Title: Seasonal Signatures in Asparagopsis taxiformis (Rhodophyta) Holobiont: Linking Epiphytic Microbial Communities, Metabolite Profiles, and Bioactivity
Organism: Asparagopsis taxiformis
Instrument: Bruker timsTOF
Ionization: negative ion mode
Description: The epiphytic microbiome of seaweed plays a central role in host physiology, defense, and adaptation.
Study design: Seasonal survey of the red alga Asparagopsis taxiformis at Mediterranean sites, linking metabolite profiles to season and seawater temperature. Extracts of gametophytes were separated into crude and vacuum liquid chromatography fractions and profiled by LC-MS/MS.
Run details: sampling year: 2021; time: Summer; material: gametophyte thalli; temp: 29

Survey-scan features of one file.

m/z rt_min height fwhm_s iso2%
459.311 7.72 3.4e3 4 -
556.326 7.72 2.8e3 4 -
321.211 7.75 5.4e3 5 -
299.202 7.79 7.6e3 6 -
263.165 7.82 2.8e3 4 -
243.197 7.84 3.3e3 64 -
233.155 7.87 5.2e3 5 -
580.362 7.87 3.3e3 6 -
239.202 7.91 1.1e4 5 -
255.233 8.00 5.2e4 9 -
227.202 8.04 1.5e5 6 -
823.535 8.06 4.4e3 57 -
491.323 8.11 4.9e3 6 -
551.344 8.11 3.6e3 9 -
250.145 8.13 5.3e3 5 -
883.556 8.17 7.3e3 56 21
327.290 8.18 2.8e3 94 -
666.060 8.22 8.3e3 5 -
205.160 8.27 1.9e5 6 1
491.341 8.32 1.0e4 7 -
291.197 8.36 4.9e3 5 -
253.217 8.38 1.9e5 8 -
229.160 8.44 4.4e4 6 -
281.249 8.46 1.1e4 16 -
303.233 8.48 3.3e3 7 -
241.217 8.52 2.5e5 6 2
301.217 8.52 1.2e4 9 -
383.259 8.52 4.4e3 9 -
353.306 8.56 2.6e4 6 -
429.247 8.62 4.1e3 75 -
833.541 8.66 3.9e3 32 -
484.305 8.70 6.5e3 6 -
467.231 8.70 4.4e3 59 -
361.275 8.70 3.6e3 15 -
783.525 8.72 4.4e3 22 -
279.233 8.73 2.5e4 7 -
305.197 8.75 4.5e4 34 9
352.322 8.78 2.3e4 5 -
412.343 8.78 1.1e4 7 -
334.311 8.78 4.9e3 7 -
398.327 8.78 3.7e3 5 -
351.290 8.80 1.3e4 7 -
267.233 8.82 3.1e4 9 -
534.302 8.82 5.9e3 6 -
428.338 8.84 3.8e3 9 -
271.228 8.86 6.2e3 73 -
350.306 8.86 4.7e3 12 -
449.330 8.88 7.5e3 5 -
669.472 8.91 4.2e3 18 -
855.492 8.93 4.4e3 28 -
690.283 8.95 1.2e4 39 -
785.450 8.97 4.0e3 6 -
377.249 8.97 3.2e3 9 -
869.541 8.97 2.7e3 52 -
330.291 8.99 2.0e4 70 -
295.225 8.99 4.4e3 7 -
255.233 9.01 1.4e6 6 2
585.527 9.01 1.9e4 8 13
475.346 9.01 9.5e3 8 -
323.221 9.01 5.7e3 7 -
667.410 9.01 5.5e3 7 -
284.260 9.01 5.2e3 42 -
561.438 9.01 2.9e3 7 -
729.624 9.01 2.9e3 7 -
397.275 9.03 8.8e3 38 -
658.277 9.03 4.1e3 18 -
807.492 9.05 4.8e3 7 -
117.929 9.05 4.2e3 147 -
355.322 9.08 3.5e4 7 5
672.292 9.08 3.1e3 18 -
154.947 9.08 2.8e3 60 -
443.242 9.12 4.5e4 60 -
651.447 9.12 7.0e3 7 -
637.432 9.12 4.5e3 13 -
407.265 9.15 9.6e4 69 11
329.288 9.18 7.3e4 70 -
446.241 9.18 5.9e3 55 -
281.249 9.20 2.1e5 8 -
700.324 9.20 2.5e4 27 6
787.467 9.20 5.6e3 6 -
676.273 9.20 4.8e3 39 -
680.318 9.20 4.2e3 27 -
611.544 9.20 4.0e3 8 -
640.302 9.20 2.8e3 23 -
666.302 9.23 2.9e3 30 -
737.451 9.25 7.8e4 6 14
295.264 9.25 1.7e4 9 -
516.288 9.25 4.6e3 28 -
695.311 9.28 1.7e4 4 -
681.296 9.28 1.3e4 4 -
763.466 9.30 2.0e4 7 15
445.239 9.30 1.9e4 59 -
783.525 9.30 5.2e3 17 -
218.831 9.30 3.3e3 162 -
769.511 9.30 3.3e3 16 -
813.482 9.35 8.7e3 7 -
845.391 9.35 3.3e3 7 -
468.289 9.37 7.6e3 64 -
843.392 9.37 3.0e3 7 -
789.482 9.39 7.2e3 8 -
839.498 9.44 7.4e4 7 20
751.467 9.44 6.3e3 5 -
596.489 9.44 6.2e3 25 -
997.421 9.44 4.1e3 10 -
269.249 9.48 8.8e4 9 -
453.271 9.48 3.3e4 35 10
467.286 9.48 2.4e4 60 -
469.286 9.48 2.9e3 55 -
448.379 9.51 2.8e3 28 -
815.498 9.53 4.1e3 7 -
851.551 9.53 2.6e3 19 -
715.457 9.56 4.4e3 20 -
439.416 9.56 2.7e3 11 -
658.277 9.59 1.9e4 10 -
242.176 9.59 1.8e4 13 -
672.293 9.59 6.9e3 13 -
765.483 9.62 1.0e6 7 14
140.986 9.62 3.0e3 21 -
791.498 9.67 6.5e4 6 16
841.513 9.67 3.4e4 6 19
157.124 9.67 1.1e4 13 -
591.462 9.72 4.0e3 21 -
605.478 9.72 3.3e3 17 -
295.264 9.75 1.2e5 9 3
459.326 9.81 1.9e4 14 -
779.498 9.81 1.2e4 8 -
505.332 9.81 6.2e3 13 -
783.526 9.84 4.8e3 21 -
769.507 9.84 4.6e3 16 -
369.301 9.84 4.2e3 8 -
339.327 9.88 2.8e5 11 3
516.288 9.88 1.1e4 15 -
676.278 9.88 6.8e3 15 33
669.622 9.88 6.2e3 9 -
909.578 9.88 3.5e3 11 -
923.594 9.88 3.4e3 9 -
332.296 9.88 3.0e3 16 -
815.587 9.88 2.9e3 38 -
686.308 9.90 2.1e5 15 5
700.324 9.90 6.4e4 15 6
658.277 9.90 3.1e4 11 -
672.293 9.90 1.0e4 11 -
640.303 9.90 8.4e3 16 -
476.276 9.90 5.3e3 15 -
496.282 9.90 4.8e3 15 -
666.303 9.90 3.7e3 15 -
556.301 9.90 3.2e3 16 -
405.037 9.90 2.7e3 15 -
999.625 9.93 1.0e4 13 22
645.474 9.93 8.2e3 11 -
391.021 9.93 5.0e3 15 -
975.581 9.93 2.8e3 13 -
939.604 9.93 2.8e3 11 -
283.264 9.97 5.6e5 7 2
613.560 9.97 1.1e4 5 -
985.609 9.97 9.3e3 13 21
693.471 9.97 5.1e3 11 -
680.317 9.97 2.9e3 16 -
793.514 10.00 2.4e5 7 16
819.529 10.03 1.2e4 7 -
383.353 10.03 7.7e3 7 -
361.254 10.03 5.0e3 9 -
365.342 10.03 3.3e3 11 -
770.506 10.05 2.9e3 5 -
479.374 10.08 6.0e3 11 -
441.263 10.08 4.7e3 44 -
309.280 10.08 3.6e3 7 -
935.593 10.15 1.2e4 11 18
949.609 10.15 9.7e3 11 17
445.368 10.15 5.4e3 9 -
925.564 10.15 4.0e3 11 -
889.588 10.15 3.2e3 8 -
381.373 10.18 5.6e4 20 4
126.922 10.18 1.9e4 19 -
140.938 10.18 1.4e4 17 -
405.286 10.18 5.7e3 86 -
124.924 10.21 2.0e4 17 -
138.940 10.21 1.4e4 17 -
216.833 10.21 4.5e3 123 -
409.405 10.21 3.6e3 50 -
630.503 10.21 2.9e3 45 -
786.572 10.24 5.5e3 9 -
740.567 10.24 4.5e3 9 -
720.293 10.24 4.1e3 11 -
776.544 10.24 3.8e3 11 -
800.588 10.24 3.7e3 9 -
465.307 10.24 2.7e3 109 -
451.293 10.27 1.2e4 111 -
311.296 10.33 4.8e3 7 -
389.309 10.37 1.3e5 81 6
375.294 10.37 1.0e5 70 6
809.541 10.37 1.1e4 17 19
459.327 10.37 1.1e4 15 -
785.498 10.37 5.0e3 15 44
719.493 10.37 4.6e3 11 -
853.486 10.37 3.7e3 9 -
733.509 10.37 3.5e3 9 -
367.358 10.40 7.8e4 15 4
795.525 10.40 1.6e4 17 14
456.871 10.40 7.1e3 9 -
365.265 10.40 3.2e3 46 -
697.652 10.40 2.7e3 9 -
611.468 10.40 2.7e3 9 -
821.544 10.43 1.6e4 8 -
741.350 10.43 5.8e3 28 56
733.319 10.43 4.7e3 30 -
695.344 10.43 3.7e3 28 55
686.308 10.46 1.0e5 15 6
700.324 10.46 3.2e4 15 6
607.422 10.46 1.0e4 8 -
621.437 10.46 7.7e3 8 -
731.321 10.46 6.5e3 28 -
739.352 10.46 3.1e3 26 -
755.365 10.46 2.9e3 26 -
669.495 10.46 2.8e3 15 -
696.615 10.49 1.7e4 53 -
297.280 10.49 7.8e3 9 -
871.557 10.52 3.3e4 9 18
885.573 10.52 2.3e4 9 17
861.528 10.52 9.9e3 9 46
450.871 10.52 3.5e3 11 -
825.550 10.52 3.2e3 8 -
329.288 10.56 9.1e4 43 6
668.318 10.59 5.6e3 17 -
699.506 10.59 3.9e3 11 -
899.492 10.59 3.6e3 11 -
897.494 10.59 3.1e3 17 -
851.489 10.59 3.0e3 28 -
889.463 10.59 2.7e3 30 -
745.510 10.62 3.4e4 11 -
759.526 10.62 2.2e4 11 14
735.482 10.62 8.7e3 11 56
961.610 10.62 8.5e3 11 -
835.558 10.62 7.2e3 9 -
975.625 10.62 6.7e3 11 -
411.290 10.65 9.5e4 11 5
570.510 10.65 7.0e3 11 -
182.989 10.65 4.5e3 148 -
720.296 10.65 4.4e3 13 -
606.486 10.65 3.4e3 13 -
616.516 10.65 2.9e3 11 -
365.285 10.68 4.1e5 13 4
425.306 10.68 2.2e4 11 -
417.340 10.68 4.5e3 75 -
833.677 10.68 3.4e3 73 -
112.986 10.71 2.7e4 73 -
326.270 10.71 1.1e4 9 -
409.311 10.71 4.4e3 11 -
736.289 10.71 3.4e3 13 -
282.280 10.71 2.8e3 17 -
687.578 10.74 1.8e5 73 22
703.596 10.74 1.6e4 59 -
663.487 10.74 1.1e4 95 -
831.674 10.74 9.8e3 78 -
547.422 10.74 6.3e3 87 -
716.611 10.74 5.6e3 76 -
562.484 10.74 5.2e3 11 -
549.384 10.74 4.7e3 77 -
729.626 10.74 4.6e3 52 -
403.325 10.74 4.0e3 87 -
608.488 10.74 3.9e3 13 -
443.141 10.74 2.8e3 75 -
654.302 10.78 3.0e4 8 -
785.669 10.78 2.3e4 69 29
522.392 10.78 1.2e4 92 -
534.301 10.78 3.8e3 8 -
759.617 10.78 3.7e3 65 -
505.332 10.78 3.2e3 17 -
598.461 10.78 2.8e3 11 -
126.905 10.81 1.1e5 116 -
595.456 10.81 1.6e4 13 13
409.368 10.81 1.2e4 9 -
671.489 10.81 1.0e4 13 13
509.457 10.81 4.4e3 15 -
299.045 10.81 3.1e3 93 -
771.526 10.84 6.2e4 11 22
785.541 10.84 3.8e4 11 14
769.546 10.84 2.2e4 13 -
761.497 10.84 2.0e4 11 43
725.519 10.84 7.6e3 11 -
529.462 10.84 6.6e3 104 -
550.484 10.84 5.0e3 9 -
574.484 10.84 2.7e3 9 -
336.327 10.87 1.2e5 8 -
747.518 10.87 1.5e4 9 16
396.348 10.87 1.3e4 6 -
721.501 10.87 9.4e3 11 31
620.483 10.87 9.1e3 83 -
172.910 10.87 4.3e3 15 -
586.460 10.87 4.1e3 8 -
735.440 10.87 3.7e3 19 91
232.925 10.87 3.3e3 9 -
596.489 10.87 3.2e3 9 -
727.410 10.87 3.0e3 11 -
621.437 10.90 2.1e5 8 9
635.452 10.90 1.2e5 8 9
611.408 10.90 4.6e4 8 37
239.078 10.90 3.3e4 84 14
641.573 10.90 3.0e4 47 21
535.408 10.90 1.7e4 64 -
575.431 10.90 1.3e4 8 -
732.591 10.90 1.1e4 55 42
697.618 10.90 7.9e3 53 -
742.620 10.90 7.9e3 47 -
611.329 10.90 7.8e3 63 26
821.646 10.90 7.2e3 34 68
253.093 10.90 5.4e3 58 -
701.542 10.90 4.9e3 44 32
172.958 10.90 4.9e3 21 -
614.536 10.90 4.8e3 11 -
853.568 10.90 3.6e3 23 -
762.580 10.90 3.6e3 66 -
527.447 10.90 3.3e3 50 -
501.415 10.90 3.0e3 59 -
357.320 10.90 3.0e3 43 -
463.879 10.90 2.8e3 15 -
312.291 10.93 1.7e5 15 3
509.362 10.93 1.6e5 43 41
694.270 10.93 1.3e5 13 33
677.549 10.93 8.5e4 31 49
701.594 10.93 7.4e4 57 -
533.352 10.93 5.0e4 52 18
653.459 10.93 3.0e4 36 56
484.306 10.93 1.6e4 8 -
443.242 10.93 1.5e4 77 -
598.275 10.93 9.4e3 15 -
655.306 10.93 7.7e3 9 -
569.329 10.93 5.8e3 26 55
578.269 10.93 4.8e3 13 -
515.282 10.93 3.5e3 62 -
537.393 10.93 3.4e3 49 -
801.573 10.93 3.3e3 96 -
755.527 10.93 3.2e3 38 54
756.636 10.93 3.2e3 15 -
705.474 10.93 3.0e3 23 -
765.555 10.93 2.7e3 43 -
704.299 10.96 6.9e5 15 5
718.314 10.96 6.3e5 15 5
587.339 10.96 3.1e4 62 46
423.027 10.96 3.1e4 15 -
551.363 10.96 1.9e4 52 21
409.012 10.96 1.4e4 17 -
715.609 10.96 9.0e3 69 -
705.580 10.96 7.3e3 32 39
704.595 10.96 6.3e3 50 -
658.288 10.96 5.5e3 14 -
687.498 10.96 3.1e3 21 -
719.550 10.96 3.1e3 28 -
638.287 10.96 3.0e3 15 -
172.843 10.96 2.9e3 62 -
533.406 11.00 1.3e5 60 -
365.164 11.00 1.4e4 78 -
697.526 11.00 1.2e4 16 16
100.934 11.00 9.5e3 97 -
677.449 11.00 8.2e3 50 32
597.368 11.00 7.4e3 50 22
711.541 11.00 7.2e3 15 -
435.385 11.00 6.4e3 11 -
536.408 11.00 4.5e3 62 -
221.067 11.00 3.4e3 73 -
555.267 11.00 3.3e3 105 -
479.305 11.00 3.0e3 55 -
899.477 11.00 2.8e3 11 -
857.462 11.00 2.6e3 12 -
821.542 11.03 5.6e5 11 14
835.557 11.03 3.3e5 11 15
473.385 11.03 2.0e5 69 12
617.482 11.03 1.3e5 83 21
811.513 11.03 9.2e4 13 42
579.357 11.03 3.3e4 82 19
775.536 11.03 2.9e4 12 17
593.374 11.03 1.7e4 59 -
664.490 11.03 6.2e3 89 -
723.454 11.03 5.4e3 73 -
761.578 11.03 5.3e3 65 -
893.471 11.03 4.7e3 12 -
525.310 11.03 4.6e3 78 -
351.203 11.03 4.4e3 113 -
307.196 11.03 3.9e3 63 -
614.358 11.03 3.1e3 29 -
452.018 11.03 2.9e3 7 -
519.391 11.06 3.5e5 92 12
449.294 11.06 5.2e4 99 -
117.929 11.06 1.4e4 52 -
114.934 11.06 7.2e3 48 -
509.261 11.06 4.8e3 127 -
648.311 11.06 3.9e3 13 -
746.346 11.06 2.8e3 28 -
366.166 11.09 4.4e3 84 -
485.271 11.09 2.9e3 73 -
116.929 11.11 1.2e5 52 -
311.296 11.11 2.2e4 7 -
621.475 11.11 1.1e4 10 -
127.001 11.11 3.5e3 50 -
735.526 11.13 3.3e3 60 -
564.344 11.15 6.3e3 6 -
161.100 11.15 5.4e3 59 -
419.151 11.15 4.0e3 91 -
987.624 11.15 3.6e3 10 -
832.677 11.17 6.1e3 83 -
